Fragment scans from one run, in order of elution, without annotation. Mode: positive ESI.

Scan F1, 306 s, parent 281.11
s above 20% of base peak:
251.049 / 263.075
m 5-20%:
212.121 / 219.134 / 222.034 / 235.124 / 236.125 / 237.056 / 245.124 / 253.051 / 262.125 / 263.981
w below 5%:
206.979 / 239.031 / 250.117

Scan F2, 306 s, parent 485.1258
s above 20% of base peak:
449.027 / 466.142 / 467.024 / 468.018
m 5-20%:
405.046 / 439.058 / 440.127 / 441.269 / 448.206 / 450.135 / 455.106
w below 5%:
421.187 / 422.222 / 423.168 / 431.140 / 454.178

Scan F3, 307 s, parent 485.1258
s above 20% of base peak:
450.978 / 467.104 / 468.072 / 469.061
m 5-20%:
423.089 / 424.141 / 432.979 / 440.175 / 441.156 / 442.019 / 449.286 / 450.162 / 456.240
w below 5%:
439.070 / 476.455

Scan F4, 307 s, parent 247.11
s above 20% of base peak:
203.056 / 229.020
m 5-20%:
201.131 / 201.963 / 219.027 / 230.068
w below 5%:
187.131

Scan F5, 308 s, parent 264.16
s above 20% of base peak:
215.096 / 246.078
m 5-20%:
204.193 / 218.138 / 220.171 / 236.072 / 247.021

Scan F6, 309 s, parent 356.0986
s above 20% of base peak:
338.004
m 5-20%:
310.061 / 312.038 / 320.101 / 321.004 / 337.089 / 339.058
w below 5%:
294.172 / 311.150

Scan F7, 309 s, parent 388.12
s above 20% of base peak:
353.024 / 370.060 / 371.020
m 5-20%:
324.100 / 327.247 / 342.034 / 343.128 / 344.169 / 352.223
w below 5%:
358.193

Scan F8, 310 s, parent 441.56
s above 20% of base peak:
423.103 / 424.005
m 5-20%:
381.190 / 395.059 / 396.071 / 397.107 / 398.095 / 404.974 / 406.052 / 425.135
w below 5%:
379.154 / 380.207 / 411.216

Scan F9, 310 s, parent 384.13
s above 20% of base peak:
252.046 / 366.087 / 367.007
m 5-20%:
320.103 / 324.110 / 338.023 / 340.056 / 348.139
w below 5%:
349.062

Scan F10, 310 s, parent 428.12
s above 20% of base peak:
409.154 / 410.038 / 411.074
m 5-20%:
345.970 / 364.136 / 381.990 / 383.119 / 384.107 / 392.148 / 392.973
w below 5%:
366.115

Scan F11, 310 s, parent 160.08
s above 20% of base peak:
113.925 / 131.897 / 141.992 / 143.032
m 5-20%:
84.980 / 97.951 / 114.992 / 116.042 / 117.967 / 127.888 / 150.910
w below 5%:
88.078 / 100.089

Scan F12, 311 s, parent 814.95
s above 20% of base peak:
770.240 / 796.155 / 797.039
m 5-20%:
322.281 / 343.943 / 353.161 / 398.437 / 471.795 / 475.980 / 502.309 / 531.766 / 548.402 / 568.251 / 579.808 / 604.104 / 616.281 / 627.847 / 673.466 / 734.223 / 738.244 / 765.992 / 771.208 / 778.356 / 779.190 / 784.087 / 797.689
w below 5%:
365.998 / 773.977

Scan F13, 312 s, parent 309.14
s above 20% of base peak:
291.105
m 5-20%:
247.057 / 249.110 / 263.073 / 264.156 / 265.101 / 272.994 / 279.119 / 290.241 / 291.994

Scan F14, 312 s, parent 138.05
s above 20% of base peak:
96.039 / 109.950 / 110.894 / 119.971 / 121.051
m 5-20%:
81.945 / 83.049 / 84.056 / 93.905 / 94.882 / 96.946 / 98.055 / 108.032

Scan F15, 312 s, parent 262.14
s above 20% of base peak:
216.134 / 218.037 / 219.009 / 243.137 / 244.110 / 245.070 / 262.140
m 5-20%:
176.051 / 190.126 / 199.072 / 200.145 / 202.073 / 202.996 / 217.088 / 219.981 / 226.068 / 230.029 / 230.961 / 232.059 / 233.117 / 234.150 / 247.226
w below 5%:
186.087 / 189.152 / 191.196 / 203.974 / 205.146

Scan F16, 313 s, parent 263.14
s above 20% of base peak:
217.141 / 219.140 / 220.040 / 245.000 / 246.060
m 5-20%:
203.014 / 204.058 / 218.102 / 221.198 / 227.054 / 233.057 / 235.155 / 244.071

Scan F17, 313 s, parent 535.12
s above 20% of base peak:
491.133 / 499.105 / 516.107 / 517.025 / 517.997
m 5-20%:
455.214 / 473.081 / 482.086 / 488.146 / 489.151 / 490.313 / 498.077 / 500.257 / 505.204
w below 5%:
503.064 / 504.258 / 506.090 / 526.077

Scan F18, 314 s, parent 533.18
s above 20% of base peak:
515.029 / 516.053
m 5-20%:
453.328 / 469.064 / 470.991 / 486.979 / 489.047 / 496.843 / 498.068 / 514.208 / 523.851
w below 5%:
470.007

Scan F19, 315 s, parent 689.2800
s above 20% of base peak:
671.046
m 5-20%:
248.024 / 550.142 / 556.937 / 625.187 / 626.821 / 627.668 / 628.478 / 643.479 / 644.328 / 645.244 / 652.460 / 653.154 / 653.840 / 658.324 / 670.055 / 672.009
w below 5%:
367.120 / 378.238 / 555.040 / 565.350 / 573.064 / 649.623 / 679.335

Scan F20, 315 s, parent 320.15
s above 20% of base peak:
302.067
m 5-20%:
230.074 / 258.127 / 274.141 / 276.157 / 284.125 / 285.034 / 302.974
w below 5%:
290.172

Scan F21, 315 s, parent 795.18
s above 20% of base peak:
751.207 / 777.104
m 5-20%:
321.166 / 371.994 / 394.092 / 409.166 / 411.383 / 486.293 / 503.374 / 558.136 / 592.432 / 613.161 / 616.017 / 631.336 / 645.195 / 647.059 / 658.181 / 670.231 / 723.061 / 732.209 / 733.216 / 749.058 / 758.854 / 759.403 / 760.420 / 776.304 / 778.094 / 786.172

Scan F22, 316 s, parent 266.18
s above 20% of base peak:
248.066
m 5-20%:
206.004 / 220.069 / 222.079 / 230.193 / 238.027 / 249.085

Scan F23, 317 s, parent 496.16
s above 20% of base peak:
478.105 / 479.098
m 5-20%:
434.077 / 450.110 / 452.188 / 460.164 / 460.971

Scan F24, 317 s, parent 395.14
s above 20% of base peak:
377.093
m 5-20%:
333.106 / 349.160 / 351.177 / 359.012 / 365.269 / 378.069
w below 5%:
331.049

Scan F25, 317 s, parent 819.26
s above 20% of base peak:
405.051 / 775.248 / 789.297 / 800.930 / 803.767
m 5-20%:
324.301 / 340.132 / 415.965 / 433.393 / 443.147 / 448.028 / 464.473 / 481.187 / 508.220 / 521.142 / 548.305 / 584.067 / 623.278 / 692.315 / 745.189 / 768.357 / 774.161 / 782.494 / 783.274 / 783.967 / 787.055 / 800.120 / 810.128

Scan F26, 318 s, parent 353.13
s above 20% of base peak:
335.088
m 5-20%:
307.081 / 309.140 / 317.028 / 323.111 / 334.195 / 336.026
w below 5%:
291.096 / 308.137 / 325.136

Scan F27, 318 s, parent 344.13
s above 20% of base peak:
326.080 / 327.007
m 5-20%:
282.189 / 298.098 / 299.165 / 300.056 / 308.103 / 309.080 / 325.166
w below 5%:
313.996 / 316.113

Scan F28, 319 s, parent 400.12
s above 20% of base peak:
364.168 / 382.064 / 383.088
m 5-20%:
338.228 / 354.140 / 356.210 / 365.037 / 381.160
w below 5%:
336.207 / 372.144

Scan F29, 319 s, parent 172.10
s above 20% of base peak:
125.970 / 130.054 / 144.014 / 153.992 / 154.912
m 5-20%:
59.940 / 71.921 / 88.034 / 88.992 / 89.935 / 98.080 / 112.055 / 112.944 / 116.117 / 124.020 / 128.076 / 130.981 / 140.121 / 142.114 / 145.008
w below 5%:
110.069

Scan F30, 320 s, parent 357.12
s above 20% of base peak:
338.970 / 340.188
m 5-20%:
293.125 / 311.057 / 312.119 / 313.152 / 320.987 / 327.131 / 338.185
w below 5%:
295.262

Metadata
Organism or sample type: Ircinia campana
MS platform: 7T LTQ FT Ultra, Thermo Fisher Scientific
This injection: material: seawater dissolved organic matter extract; method: reverse phase LC, positive ESI, FT-ICR; treatment: inhalant reef water; setting: near-shore hard bottom reef
Data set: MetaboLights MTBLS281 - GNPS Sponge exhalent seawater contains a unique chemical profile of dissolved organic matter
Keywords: Coral reef sea water
Repository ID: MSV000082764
